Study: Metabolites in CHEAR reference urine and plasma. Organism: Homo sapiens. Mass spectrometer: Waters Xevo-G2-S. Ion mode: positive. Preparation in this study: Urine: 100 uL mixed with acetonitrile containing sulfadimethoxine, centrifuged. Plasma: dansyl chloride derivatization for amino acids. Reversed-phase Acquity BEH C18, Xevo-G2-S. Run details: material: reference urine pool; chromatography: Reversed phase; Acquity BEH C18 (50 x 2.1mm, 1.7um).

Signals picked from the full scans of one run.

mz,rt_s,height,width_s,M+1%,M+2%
400.103,339,9.0e3,5,-,-
186.090,339,7.1e3,4,-,-
270.033,339,2.8e3,19,-,-
422.085,339,2.0e3,7,45,-
452.094,339,2.0e3,6,-,-
211.121,340,2.4e3,9,-,-
139.989,340,1.6e3,26,-,-
443.175,341,4.4e4,3,-,-
279.089,341,1.1e4,8,19,-
444.170,341,9.2e3,5,-,-
445.166,341,2.1e3,6,-,-
371.137,342,1.5e4,4,-,-
439.149,342,1.1e4,3,-,-
401.160,342,9.4e3,4,-,-
460.124,342,6.4e3,3,-,-
487.138,342,1.8e3,4,-,-
439.132,343,2.8e3,6,-,-
288.022,344,5.5e3,8,-,-
344.102,344,4.2e3,19,-,-
441.141,344,2.4e3,4,-,-
286.028,345,1.5e4,19,-,-
271.021,345,5.0e3,18,17,-
557.048,346,2.1e4,14,21,-
269.025,346,1.1e4,26,-,-
556.051,346,5.7e3,8,-,-
349.156,347,3.1e3,4,-,-
556.084,347,1.9e3,8,-,-
501.113,347,1.6e3,6,-,-
528.002,348,2.7e3,17,-,-
229.140,348,2.0e3,12,-,-
391.152,348,1.7e3,8,-,-
521.062,348,1.7e3,15,-,-
578.126,349,7.4e3,5,-,-
559.047,349,4.9e3,12,-,-
287.030,349,2.4e3,12,-,-
555.050,350,2.4e4,17,26,-
253.075,350,3.1e3,7,-,-
558.031,350,1.9e3,19,-,-
253.064,350,1.8e3,14,-,-
559.019,351,1.6e3,4,-,-
